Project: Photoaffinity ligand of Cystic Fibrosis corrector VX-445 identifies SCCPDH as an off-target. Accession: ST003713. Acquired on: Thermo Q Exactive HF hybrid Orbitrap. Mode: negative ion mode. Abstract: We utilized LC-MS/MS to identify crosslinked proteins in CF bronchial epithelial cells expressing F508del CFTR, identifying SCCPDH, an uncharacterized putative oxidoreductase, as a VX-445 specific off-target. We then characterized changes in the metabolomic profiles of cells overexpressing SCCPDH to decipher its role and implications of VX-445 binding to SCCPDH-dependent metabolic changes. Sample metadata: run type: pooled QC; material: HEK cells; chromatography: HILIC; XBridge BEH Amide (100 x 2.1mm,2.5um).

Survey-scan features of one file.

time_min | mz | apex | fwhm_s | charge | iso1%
7.43 | 112.040 | 8.8e4 | 5 | - | -
7.43 | 220.988 | 3.5e4 | 15 | - | -
7.43 | 360.995 | 2.7e4 | 9 | - | -
7.43 | 331.022 | 2.6e4 | 15 | - | -
7.44 | 190.018 | 9.0e4 | 6 | - | -
7.44 | 191.019 | 8.2e4 | 12 | - | -
7.45 | 235.004 | 4.8e4 | 14 | - | -
7.45 | 381.019 | 3.2e4 | 17 | - | -
7.45 | 240.051 | 1.1e5 | 6 | - | -
7.45 | 219.955 | 7.3e4 | 7 | - | -
7.45 | 321.050 | 7.3e4 | 7 | - | -
7.45 | 410.032 | 6.7e4 | 9 | - | -
7.45 | 110.024 | 5.7e4 | 7 | - | -
7.45 | 347.075 | 3.6e4 | 6 | - | -
7.47 | 138.984 | 1.7e5 | 10 | - | -
7.47 | 374.094 | 3.8e4 | 5 | - | -
7.47 | 188.981 | 3.7e4 | 16 | - | -
7.47 | 357.104 | 3.0e4 | 5 | - | -
7.48 | 364.026 | 3.7e4 | 8 | - | -
7.48 | 153.000 | 2.7e4 | 18 | - | -
7.48 | 441.969 | 2.6e4 | 8 | - | -
7.49 | 440.022 | 4.0e4 | 11 | - | -
7.49 | 663.115 | 3.7e4 | 7 | 1 | 32
7.50 | 462.004 | 3.2e4 | 11 | - | -
7.54 | 194.012 | 3.9e4 | 6 | - | -
7.55 | 290.088 | 5.2e4 | 8 | 1 | 16
7.59 | 211.001 | 4.4e4 | 6 | - | -
7.60 | 229.083 | 3.7e4 | 5 | - | -
7.65 | 160.841 | 4.8e4 | 8 | - | -
7.66 | 132.867 | 2.2e5 | 28 | - | -
7.67 | 164.956 | 2.6e4 | 14 | - | -
7.67 | 162.838 | 4.3e4 | 8 | - | -
7.67 | 146.965 | 5.8e4 | 10 | - | -
7.69 | 145.061 | 1.9e5 | 1 | - | -
7.70 | 455.102 | 2.9e4 | 4 | - | -
7.71 | 387.115 | 1.5e5 | 5 | 1 | 16
7.71 | 377.086 | 6.2e4 | 5 | - | -
7.71 | 341.109 | 4.5e4 | 5 | - | -
7.73 | 213.049 | 1.3e5 | 4 | 1 | 7
7.73 | 404.105 | 7.3e4 | 4 | 1 | 17
7.73 | 230.039 | 4.4e4 | 3 | - | -
7.73 | 244.986 | 3.9e4 | 6 | - | -
7.73 | 313.113 | 1.8e5 | 3 | 1 | 13
7.73 | 487.178 | 1.3e5 | 3 | 1 | 21
7.73 | 265.021 | 6.1e4 | 3 | - | -
7.73 | 164.038 | 3.8e4 | 5 | - | -
7.73 | 481.164 | 3.3e4 | 2 | - | -
7.73 | 391.056 | 3.0e4 | 3 | - | -
7.73 | 381.100 | 2.8e4 | 3 | - | -
7.73 | 203.020 | 2.6e4 | 4 | - | -
7.74 | 291.131 | 7.0e4 | 3 | - | -
7.74 | 331.995 | 5.1e4 | 5 | - | -
7.74 | 491.120 | 3.4e4 | 3 | - | -
7.74 | 243.039 | 3.1e4 | 5 | - | -
7.74 | 432.059 | 2.7e4 | 3 | - | -
7.74 | 101.072 | 2.5e4 | 7 | - | -
7.75 | 147.065 | 3.5e4 | 6 | - | -
7.75 | 514.085 | 3.1e4 | 2 | - | -
7.76 | 336.079 | 7.3e4 | 3 | - | -
7.76 | 231.023 | 2.8e4 | 4 | - | -
7.76 | 314.097 | 1.8e5 | 4 | 1 | 13
7.76 | 488.162 | 1.0e5 | 4 | 1 | 21
7.76 | 109.040 | 5.2e4 | 16 | - | -
7.76 | 292.115 | 3.0e4 | 5 | - | -
7.78 | 346.034 | 9.1e4 | 5 | 1 | 18
7.78 | 359.045 | 4.5e4 | 9 | - | -
7.78 | 515.070 | 3.9e4 | 4 | - | -
7.78 | 201.088 | 3.2e4 | 5 | - | -
7.78 | 307.034 | 2.7e4 | 7 | - | -
7.78 | 287.987 | 2.5e4 | 11 | - | -
7.79 | 145.610 | 6.3e4 | 4 | - | -
7.79 | 146.483 | 6.0e4 | 4 | - | -
7.79 | 346.010 | 3.0e4 | 9 | - | -
7.80 | 484.117 | 5.5e4 | 7 | - | -
7.80 | 452.171 | 5.2e4 | 5 | - | -
7.80 | 267.010 | 4.1e4 | 11 | - | -
7.80 | 353.027 | 2.8e4 | 8 | - | -
7.81 | 170.990 | 1.1e5 | 11 | - | -
7.81 | 147.042 | 9.7e4 | 7 | - | -
7.81 | 316.044 | 7.5e4 | 7 | - | -
7.81 | 331.046 | 5.4e4 | 8 | - | -
7.81 | 185.006 | 5.0e4 | 9 | - | -
7.81 | 235.003 | 4.6e4 | 8 | - | -
7.81 | 329.006 | 2.6e4 | 8 | - | -
7.81 | 382.997 | 2.6e4 | 4 | - | -
7.81 | 302.990 | 2.6e4 | 10 | - | -
7.81 | 120.993 | 2.6e4 | 7 | - | -
7.82 | 302.052 | 1.6e5 | 9 | - | -
7.82 | 293.099 | 1.5e5 | 6 | 1 | 18
7.82 | 168.027 | 8.1e4 | 11 | - | -
7.82 | 202.997 | 7.8e4 | 9 | - | -
7.82 | 115.003 | 6.0e4 | 18 | - | -
7.82 | 129.019 | 5.0e4 | 7 | - | -
7.82 | 153.000 | 4.5e4 | 6 | - | -
7.82 | 220.988 | 4.5e4 | 8 | - | -
7.82 | 390.870 | 3.2e4 | 20 | - | -
7.82 | 232.931 | 2.9e4 | 11 | - | -
7.82 | 217.013 | 2.6e4 | 8 | - | -
7.82 | 211.006 | 2.5e4 | 7 | - | -
7.83 | 118.050 | 1.3e5 | 7 | - | -
7.83 | 286.974 | 1.3e5 | 9 | - | -
7.83 | 266.005 | 1.1e5 | 10 | - | -
7.83 | 187.941 | 6.9e4 | 18 | - | -
7.83 | 420.199 | 6.4e4 | 5 | - | -
7.83 | 538.036 | 6.2e4 | 7 | - | -
7.83 | 285.000 | 4.8e4 | 9 | - | -
7.83 | 506.098 | 4.1e4 | 8 | - | -
7.83 | 317.006 | 3.7e4 | 12 | - | -
7.83 | 444.995 | 3.3e4 | 7 | - | -
7.83 | 463.022 | 3.3e4 | 8 | - | -
7.83 | 299.016 | 3.0e4 | 12 | - | -
7.83 | 371.000 | 2.7e4 | 4 | - | -
7.83 | 377.006 | 2.5e4 | 11 | - | -
7.83 | 367.003 | 4.0e4 | 8 | - | -
7.83 | 466.977 | 3.1e4 | 9 | - | -
7.83 | 331.022 | 2.7e4 | 11 | - | -
7.84 | 347.018 | 2.2e5 | 7 | 1 | 17
7.84 | 146.040 | 1.4e5 | 3 | - | -
7.84 | 244.023 | 8.7e4 | 8 | - | -
7.84 | 245.971 | 5.4e4 | 11 | - | -
7.84 | 516.054 | 5.0e4 | 6 | - | -
7.84 | 252.994 | 4.5e4 | 9 | - | -
7.84 | 214.033 | 4.4e4 | 11 | - | -
7.84 | 338.026 | 4.3e4 | 10 | - | -
7.84 | 171.006 | 2.9e4 | 9 | - | -
7.84 | 481.012 | 2.9e4 | 7 | - | -
7.85 | 369.000 | 1.1e5 | 9 | - | -
7.85 | 74.025 | 5.0e4 | 7 | - | -
7.85 | 435.041 | 4.3e4 | 8 | - | -
7.85 | 188.981 | 3.6e4 | 11 | - | -
7.85 | 343.995 | 2.8e4 | 7 | - | -
7.85 | 128.029 | 2.6e4 | 7 | - | -
7.86 | 315.070 | 3.6e4 | 7 | - | -
7.86 | 101.024 | 3.2e4 | 17 | - | -
7.86 | 436.060 | 3.1e4 | 4 | - | -
7.87 | 414.078 | 9.7e4 | 4 | 1 | 15
7.87 | 415.041 | 3.1e4 | 4 | - | -
7.88 | 365.003 | 3.3e4 | 5 | - | -
7.88 | 437.023 | 3.0e4 | 7 | - | -
7.88 | 491.094 | 2.7e4 | 4 | - | -
7.90 | 131.045 | 9.0e4 | 2 | - | -
7.90 | 243.027 | 2.8e4 | 7 | - | -
7.91 | 96.970 | 2.0e5 | 5 | - | -
7.91 | 231.023 | 3.4e4 | 5 | - | -
7.92 | 236.015 | 2.8e4 | 17 | - | -
7.93 | 403.149 | 7.1e4 | 6 | - | -
7.93 | 963.486 | 3.1e4 | 6 | 2 | 104
7.95 | 303.105 | 1.0e5 | 5 | 1 | 18
7.96 | 102.056 | 1.5e5 | 3 | - | -
7.96 | 217.083 | 4.7e4 | 5 | - | -
7.97 | 113.035 | 3.9e4 | 6 | - | -
7.97 | 354.073 | 3.7e4 | 7 | - | -
7.97 | 96.969 | 1.6e5 | 7 | - | -
7.97 | 370.088 | 5.0e4 | 6 | - | -
8.00 | 195.008 | 1.0e5 | 5 | - | -
8.00 | 88.040 | 2.7e4 | 6 | - | -
8.00 | 213.017 | 2.6e4 | 9 | - | -
8.03 | 359.169 | 3.1e4 | 5 | - | -
8.04 | 160.841 | 3.4e4 | 10 | - | -
8.06 | 106.040 | 5.4e4 | 1 | - | -
8.07 | 91.030 | 2.6e4 | 32 | - | -
8.07 | 162.838 | 3.2e4 | 10 | - | -
8.11 | 383.114 | 7.0e4 | 6 | 1 | 17
8.11 | 146.965 | 5.5e4 | 9 | - | -
8.11 | 174.088 | 1.1e5 | 5 | 1 | 7
8.12 | 132.867 | 2.0e5 | 4 | - | -
8.12 | 131.082 | 1.4e5 | 6 | - | -
8.13 | 378.098 | 2.6e4 | 6 | 1 | 22
8.14 | 203.067 | 3.3e4 | 7 | - | -
8.18 | 238.994 | 5.0e4 | 5 | - | -
8.18 | 282.036 | 3.6e4 | 4 | - | -
8.19 | 386.062 | 6.8e4 | 4 | - | -
8.20 | 343.020 | 1.0e5 | 4 | 1 | 7
8.20 | 500.073 | 4.7e4 | 5 | - | -
8.21 | 543.115 | 2.8e4 | 4 | - | -
8.23 | 131.045 | 2.7e4 | 9 | - | -
8.24 | 686.143 | 4.9e4 | 7 | - | -
8.26 | 306.093 | 9.7e4 | 3 | - | -
8.26 | 285.000 | 5.6e4 | 13 | - | -
8.26 | 920.247 | 4.3e4 | 4 | 1 | 68
8.26 | 306.109 | 3.5e4 | 2 | - | -
8.26 | 188.981 | 3.2e4 | 18 | - | -
8.27 | 112.985 | 2.3e5 | 4 | - | -
8.27 | 231.931 | 2.1e5 | 20 | - | -
8.27 | 379.002 | 2.7e4 | 13 | - | -
8.27 | 304.758 | 4.3e4 | 9 | - | -
8.27 | 406.002 | 3.0e4 | 4 | - | -
8.28 | 170.990 | 8.3e4 | 13 | - | -
8.28 | 288.066 | 6.9e4 | 7 | - | -
8.28 | 474.059 | 4.2e4 | 4 | - | -
8.28 | 232.932 | 3.2e4 | 10 | - | -
8.28 | 331.022 | 2.7e4 | 13 | - | -
8.29 | 635.143 | 1.7e5 | 7 | 1 | 25
8.29 | 76.520 | 1.5e5 | 7 | - | -
8.29 | 476.074 | 9.3e4 | 4 | - | -
8.29 | 667.081 | 8.1e4 | 7 | - | -
8.29 | 76.522 | 7.4e4 | 7 | - | -
8.29 | 447.005 | 6.9e4 | 5 | - | -
8.29 | 307.404 | 4.4e4 | 6 | - | -
8.29 | 220.988 | 4.2e4 | 12 | - | -
